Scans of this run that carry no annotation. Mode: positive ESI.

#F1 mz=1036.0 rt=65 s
strong (>30%): 944.0
medium (5-30%): 115.0 526.5 945.0 946.0
weak (<5%): 60.3 100.8 751.8 782.8 922.0

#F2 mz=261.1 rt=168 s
strong (>30%): 261.1
medium (5-30%): 81.4 111.0 125.5 135.9 165.0 169.1 185.1 217.0 243.0

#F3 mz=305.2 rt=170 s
strong (>30%): 305.2
medium (5-30%): 58.3 112.0 113.1 153.4 188.1 192.0 290.2 303.3 305.2

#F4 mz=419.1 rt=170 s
strong (>30%): 419.1
medium (5-30%): 127.2 299.1 308.1 328.6 417.3
weak (<5%): 232.5 250.9 305.1 419.3

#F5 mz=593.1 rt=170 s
strong (>30%): 308.1 310.0
medium (5-30%): 309.1
weak (<5%): 311.1

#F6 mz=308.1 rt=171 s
strong (>30%): 308.1
medium (5-30%): 192.0
weak (<5%): 117.1 123.8 142.3 151.0 211.5 262.1 265.1 306.1

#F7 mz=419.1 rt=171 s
strong (>30%): 419.1
medium (5-30%): 102.9 115.0 149.0 185.0 308.0 340.0 402.3 417.3 419.2

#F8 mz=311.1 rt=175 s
strong (>30%): 259.1 279.1 294.1 311.1
medium (5-30%): 258.1 260.1 267.1 281.1 282.1 311.2

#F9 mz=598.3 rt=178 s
strong (>30%): 587.3 588.3
medium (5-30%): 240.1 276.7 277.1 482.9 504.6 565.3 566.3 589.3

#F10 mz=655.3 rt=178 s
strong (>30%): 587.3 609.3
medium (5-30%): 543.3 565.3 588.3 589.3 598.3 598.8 610.3 611.3

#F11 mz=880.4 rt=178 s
strong (>30%): 587.3 588.3
medium (5-30%): 293.1 587.2 587.8 588.8 589.3 607.8
weak (<5%): 376.1 743.1

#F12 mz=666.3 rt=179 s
strong (>30%): 587.3 588.3
medium (5-30%): 187.5 195.1 357.2 432.9 589.3 609.3 609.8 610.3

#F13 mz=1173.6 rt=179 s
strong (>30%): 587.3 588.3
medium (5-30%): 589.3
weak (<5%): 69.9 479.3 489.9 543.3 587.4 590.3 1173.6

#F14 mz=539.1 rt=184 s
strong (>30%): 281.1
medium (5-30%): 124.1 167.1 278.1 280.5 282.1 299.1 303.2 331.1 463.8

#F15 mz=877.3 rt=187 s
strong (>30%): 266.1 382.1
medium (5-30%): 267.1 383.1 518.1 741.3
weak (<5%): 404.1 519.1 742.3 763.3

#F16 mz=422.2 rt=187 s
strong (>30%): 290.1 382.1 422.2
medium (5-30%): 261.1 262.1 263.1 266.1 272.1 274.1 318.1

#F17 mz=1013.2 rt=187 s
strong (>30%): 266.1 382.1 741.3 742.3
medium (5-30%): 267.1 383.1 404.1 405.1 654.1 921.2

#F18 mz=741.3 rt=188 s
strong (>30%): 266.1 382.1
medium (5-30%): 267.1 383.1 741.3
weak (<5%): 111.0 188.7 268.1 384.1 558.7

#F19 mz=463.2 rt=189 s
strong (>30%): 463.2
medium (5-30%): 98.3 176.7 193.1 239.2 293.1 306.1 329.2 395.2 452.1

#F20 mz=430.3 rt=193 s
strong (>30%): 430.3
medium (5-30%): 135.1 159.0 251.2 273.2 299.1 354.2 372.2 415.2 430.3

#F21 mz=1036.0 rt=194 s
strong (>30%): 944.0 945.0
medium (5-30%): 115.0 526.5 527.0
weak (<5%): 89.7 159.0 527.5 896.8 946.0

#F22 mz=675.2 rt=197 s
strong (>30%): 350.2 673.2 675.2
medium (5-30%): 351.3 536.1 537.1 538.2 540.2 542.2 544.2

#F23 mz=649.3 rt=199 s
strong (>30%): 320.1 329.1 356.1 358.1 649.3
medium (5-30%): 302.1 304.1 322.1 331.1 357.1

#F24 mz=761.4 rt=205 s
strong (>30%): 761.4
medium (5-30%): 430.2
weak (<5%): 134.0 414.1 414.2 428.1 431.2 466.9 620.4 743.4

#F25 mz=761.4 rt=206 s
strong (>30%): 761.4
medium (5-30%): 430.2 432.2
weak (<5%): 265.2 410.2 431.2 440.2 516.9 575.8 743.4

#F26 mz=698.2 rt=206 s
strong (>30%): 350.2
medium (5-30%): 216.1 257.0 272.1 339.0 351.2 603.2 622.2 681.2 682.2

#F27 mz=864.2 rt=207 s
strong (>30%): 502.1 503.1 504.1 505.1 514.1 515.1 744.1 745.1 746.1 748.1

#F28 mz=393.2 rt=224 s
strong (>30%): 99.1 110.7 134.2 187.1 223.9 287.7 336.2 347.2 350.6 391.1

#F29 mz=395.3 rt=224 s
strong (>30%): 395.3
weak (<5%): 107.0 124.0 131.1 176.1 223.0 344.4 356.3 361.9 383.0

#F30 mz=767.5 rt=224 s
strong (>30%): 395.3
medium (5-30%): 396.3 397.3 413.3 414.3 767.5
weak (<5%): 415.3

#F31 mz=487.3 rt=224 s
strong (>30%): 395.3 396.3
medium (5-30%): 115.0 116.0 413.3 414.3
weak (<5%): 88.6 373.3 374.3 415.3

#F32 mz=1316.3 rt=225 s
strong (>30%): 395.3 396.3 944.0
medium (5-30%): 407.6 413.3 414.3 708.9 767.5 945.0 1032.3

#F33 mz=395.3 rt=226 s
strong (>30%): 395.3
weak (<5%): 395.2

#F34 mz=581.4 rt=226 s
strong (>30%): 395.3
medium (5-30%): 373.3 395.8 396.3 413.3 414.3
weak (<5%): 241.0 374.3 415.3 494.3

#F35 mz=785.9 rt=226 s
strong (>30%): 395.3 411.2 413.3 430.9 768.6
medium (5-30%): 80.4 396.3 414.3 767.5 785.5

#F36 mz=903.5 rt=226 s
strong (>30%): 395.3 767.5
medium (5-30%): 396.3 413.3 415.3 531.2 667.2 668.2 768.5 887.1

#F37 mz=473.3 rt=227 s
strong (>30%): 373.3 395.3 396.3
medium (5-30%): 305.3 317.2 374.3 381.0 413.3 414.3 473.3

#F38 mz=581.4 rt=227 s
strong (>30%): 395.3 396.3
medium (5-30%): 53.0 208.1 284.6 373.3 374.3 397.3 413.3 414.3

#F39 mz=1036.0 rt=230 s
strong (>30%): 944.0
medium (5-30%): 96.7 115.0 159.0 300.9 526.5 663.5 945.0 945.8 946.0

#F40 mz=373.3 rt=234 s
strong (>30%): 371.3 373.3
medium (5-30%): 280.2 305.3 315.2 316.2 317.2 318.1 338.5 373.2

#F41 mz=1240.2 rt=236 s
strong (>30%): 944.0 945.0
medium (5-30%): 179.0 319.2 320.2 337.2 352.9 430.9 615.3 798.6

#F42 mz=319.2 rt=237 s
strong (>30%): 319.2
weak (<5%): 50.4 64.8 72.8 125.1 135.7 169.2 260.4 284.4 315.1

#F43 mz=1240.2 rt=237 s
strong (>30%): 944.0
medium (5-30%): 319.2 320.2 337.2 379.9 430.9 455.8 944.1 945.0 947.0

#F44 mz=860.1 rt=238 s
strong (>30%): 277.1 288.0 289.0 290.0 858.1 860.1
medium (5-30%): 180.1 278.1 498.1 499.1

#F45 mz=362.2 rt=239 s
strong (>30%): 319.2 320.2
medium (5-30%): 337.2 338.2
weak (<5%): 133.8 148.2 168.2 186.0 227.0 292.6

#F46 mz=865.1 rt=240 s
strong (>30%): 277.1 290.0 861.1 862.1 863.1
medium (5-30%): 180.1 410.0 425.0 471.1 499.1

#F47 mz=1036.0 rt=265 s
strong (>30%): 944.0
medium (5-30%): 115.0 116.0 526.5 923.1 945.0 946.0
weak (<5%): 540.0 576.8 633.8

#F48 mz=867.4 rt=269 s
strong (>30%): 453.2 454.2
medium (5-30%): 437.2 455.2
weak (<5%): 265.1 288.2 312.9 337.1 369.2 411.1

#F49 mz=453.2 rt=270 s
strong (>30%): 453.2
medium (5-30%): 159.0 214.5 215.0 282.4 402.5 451.1
weak (<5%): 276.6 363.3 452.9

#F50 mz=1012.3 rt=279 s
strong (>30%): 308.1 309.1 531.2 1012.3
medium (5-30%): 144.0 409.2 532.2 591.2 592.2 876.3

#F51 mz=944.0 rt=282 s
strong (>30%): 944.0
medium (5-30%): 308.1 310.1 591.2 876.3 877.3 944.3
weak (<5%): 531.2 591.2 608.6

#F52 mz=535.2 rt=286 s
strong (>30%): 179.1 277.1 278.1
medium (5-30%): 107.2 150.1 164.0 180.1 181.1 455.0 535.2

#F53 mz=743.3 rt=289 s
strong (>30%): 573.2 743.3
medium (5-30%): 574.2 575.2 699.3
weak (<5%): 459.2 460.2 628.3 629.3 743.4

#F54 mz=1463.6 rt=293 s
strong (>30%): 743.3 744.3
medium (5-30%): 745.3
weak (<5%): 746.3

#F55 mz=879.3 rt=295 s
strong (>30%): 743.3 744.3
medium (5-30%): 164.5 190.1 573.2 574.2 575.2 744.5 745.3 877.3

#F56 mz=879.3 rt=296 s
strong (>30%): 743.3
medium (5-30%): 308.1 419.7 573.2 574.2 575.2 630.9 744.3 745.3 745.4

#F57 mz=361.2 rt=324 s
strong (>30%): 361.2
medium (5-30%): 73.3 100.0 102.3 149.0 159.0 222.1 250.2 296.1 356.9

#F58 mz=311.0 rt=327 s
strong (>30%): 164.9 311.0
medium (5-30%): 166.9 269.0
weak (<5%): 165.9 208.9 270.0 271.0 309.1 311.2

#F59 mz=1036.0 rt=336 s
strong (>30%): 115.0 944.0
medium (5-30%): 116.0 945.0 946.0
weak (<5%): 249.0 526.5 527.0 645.1 944.1

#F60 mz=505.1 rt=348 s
strong (>30%): 505.1
weak (<5%): 100.3 159.0 171.1 243.8 264.7 285.1 413.3 495.6 502.2

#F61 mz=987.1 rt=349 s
strong (>30%): 505.1
medium (5-30%): 506.1 507.1 508.1

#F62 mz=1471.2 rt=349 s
strong (>30%): 505.1 507.1
medium (5-30%): 506.1 508.1 987.1 988.1 989.1 990.1

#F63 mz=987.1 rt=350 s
strong (>30%): 505.1
medium (5-30%): 506.1 507.1 508.1

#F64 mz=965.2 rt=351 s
strong (>30%): 483.1 485.1
medium (5-30%): 288.1 443.1 484.1 486.1
weak (<5%): 270.1 289.1 424.1 465.1

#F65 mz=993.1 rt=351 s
strong (>30%): 505.1 506.1 507.1 508.1
medium (5-30%): 509.1

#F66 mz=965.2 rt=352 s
strong (>30%): 483.1 485.1
medium (5-30%): 288.1 484.1 486.1
weak (<5%): 443.1 445.1 463.1 465.1 467.1

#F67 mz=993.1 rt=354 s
strong (>30%): 505.1 506.1 507.1 508.1
medium (5-30%): 509.1
weak (<5%): 261.5 392.2

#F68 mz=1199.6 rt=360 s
strong (>30%): 415.2 807.4
medium (5-30%): 416.2 417.2 808.4 809.4
weak (<5%): 330.4 434.2 759.8 805.4

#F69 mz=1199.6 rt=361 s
strong (>30%): 415.2 807.4
medium (5-30%): 416.2 417.2 808.4 809.4
weak (<5%): 106.8 419.3 421.2 810.4

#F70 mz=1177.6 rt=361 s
strong (>30%): 337.2 393.2 785.4
medium (5-30%): 338.2 393.3 394.2 395.2 786.4 786.5 787.4

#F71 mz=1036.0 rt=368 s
strong (>30%): 944.0
medium (5-30%): 50.7 115.0 217.1 221.0 550.8 743.3 813.9 911.6 945.0

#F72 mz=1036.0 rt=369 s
strong (>30%): 944.0
medium (5-30%): 115.0 192.9 288.9 461.0 475.2 526.5 858.5 945.0 946.0

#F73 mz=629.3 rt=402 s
strong (>30%): 629.3
medium (5-30%): 463.3 470.3 526.5 607.6
weak (<5%): 333.5 346.2 371.2 383.2 417.8

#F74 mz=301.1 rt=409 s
strong (>30%): 301.1
medium (5-30%): 76.0 145.1 165.0 198.0 199.1 201.7 212.1 242.7 301.2

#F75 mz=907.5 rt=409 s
strong (>30%): 629.3 630.3
medium (5-30%): 301.1 305.2 483.1 631.3 632.9
weak (<5%): 149.0 242.0 268.0

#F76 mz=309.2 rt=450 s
strong (>30%): 309.2
medium (5-30%): 164.9 269.0 309.1
weak (<5%): 80.9 207.0 208.9 240.2 293.2 307.2

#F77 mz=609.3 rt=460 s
strong (>30%): 609.3
weak (<5%): 313.3 325.3 493.2 494.8 503.9 543.2 601.2 604.3 609.1

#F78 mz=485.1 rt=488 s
strong (>30%): 485.1
medium (5-30%): 145.7 190.9 205.9 218.0 419.0 466.6 482.5 482.8 485.3

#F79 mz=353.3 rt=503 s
strong (>30%): 353.3
medium (5-30%): 101.5 105.2 131.2 135.0 192.6 231.2 308.3 311.0 331.3

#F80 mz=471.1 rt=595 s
strong (>30%): 471.1
medium (5-30%): 105.8 116.1 128.6 135.0 172.1 266.0 286.0 417.8 471.3

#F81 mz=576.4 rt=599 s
strong (>30%): 576.4
medium (5-30%): 138.6 155.6 232.1 232.6 380.8 439.2 450.3 540.8 573.4

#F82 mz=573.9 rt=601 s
strong (>30%): 184.9 244.9 257.0 298.2 299.3 402.9 543.4 559.4 571.4 573.9

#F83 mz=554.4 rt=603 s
strong (>30%): 554.4
medium (5-30%): 216.9 218.9 276.2 285.0 486.7 525.3 551.9 552.4 552.6

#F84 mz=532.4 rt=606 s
strong (>30%): 532.4
medium (5-30%): 207.1 395.7 465.2 521.4 529.4 529.8 529.9 530.4 530.8

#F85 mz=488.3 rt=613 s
strong (>30%): 488.3
medium (5-30%): 133.1 172.1 216.9 227.0 232.1 477.3 485.8 486.3 488.6

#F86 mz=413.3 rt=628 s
strong (>30%): 413.3
medium (5-30%): 67.8 121.8 127.1 372.2 373.1 404.2 406.3 411.3 413.2

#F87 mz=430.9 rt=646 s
strong (>30%): 159.0 227.0
medium (5-30%): 91.0 141.1 205.6 229.0 229.9 294.9 362.9 429.1

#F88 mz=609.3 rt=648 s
strong (>30%): 609.3
medium (5-30%): 135.0 201.0 271.0 362.9 481.3 578.3 605.5 606.4 606.9

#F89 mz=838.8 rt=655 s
strong (>30%): 227.0
medium (5-30%): 159.0 271.0 294.9 362.9 430.9 498.9 566.9 702.9 707.1

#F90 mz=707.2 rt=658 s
strong (>30%): 227.0 707.2
medium (5-30%): 142.1 159.0 228.0 430.9 431.9 672.4 686.5 707.5

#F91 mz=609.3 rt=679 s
strong (>30%): 609.3
medium (5-30%): 135.0 271.0 339.0 411.1 470.7 599.7 607.3 607.4 609.5

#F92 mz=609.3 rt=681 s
strong (>30%): 609.3
medium (5-30%): 135.0 201.0 265.6 271.0 578.4 607.3 609.3
weak (<5%): 233.2 607.4

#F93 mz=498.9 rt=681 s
strong (>30%): 227.0
medium (5-30%): 159.0 228.0 294.9 422.7 429.1 464.3 496.8 496.8 497.4

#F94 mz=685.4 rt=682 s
strong (>30%): 685.4
medium (5-30%): 146.2 201.0 458.3 493.0 536.1 616.9 621.4 683.4 683.6

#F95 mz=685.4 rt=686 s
strong (>30%): 685.4
weak (<5%): 227.0 228.8 295.0 329.0 498.9 650.4 683.4 683.6 685.7

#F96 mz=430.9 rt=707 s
strong (>30%): 159.0 227.0 294.9
medium (5-30%): 78.5 110.2 120.5 138.0 160.0 245.0 362.9

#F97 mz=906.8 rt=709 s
strong (>30%): 227.0
medium (5-30%): 159.0 294.9 362.9 430.9 498.9 634.9 702.9 770.9 838.8

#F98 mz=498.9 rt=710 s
strong (>30%): 227.0
medium (5-30%): 59.1 159.0 168.1 227.9 294.9 362.9 495.6 496.3 496.3

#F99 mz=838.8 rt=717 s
strong (>30%): 159.0 227.0 430.9
medium (5-30%): 153.6 294.9 362.9 498.9 566.9 634.9 702.9

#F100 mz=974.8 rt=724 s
strong (>30%): 227.0
medium (5-30%): 159.0 271.0 362.9 430.9 566.9 634.9 702.9 838.8 840.8

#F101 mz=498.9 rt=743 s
strong (>30%): 159.0 227.0
medium (5-30%): 73.3 122.0 229.0 294.9 362.9 430.9 496.6 496.8

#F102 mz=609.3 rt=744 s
strong (>30%): 609.3
medium (5-30%): 133.0 135.0 227.0 271.0 404.9 430.9 474.9 609.1 609.4

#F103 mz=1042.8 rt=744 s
strong (>30%): 227.0 294.9 362.9 430.9 498.9
medium (5-30%): 566.9 702.9 703.9 770.9 838.8

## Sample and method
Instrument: maXis
Preparation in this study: Compounds in DMSO at 10 mM, pooled from plate wells, analysed by LC-MS/MS on a maXis qTOF.
Run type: standard
Extract: DMSO
Material: pooled drug library compounds in DMSO
Title: FDA(Selleckchemicals) NIHcollectionIandII
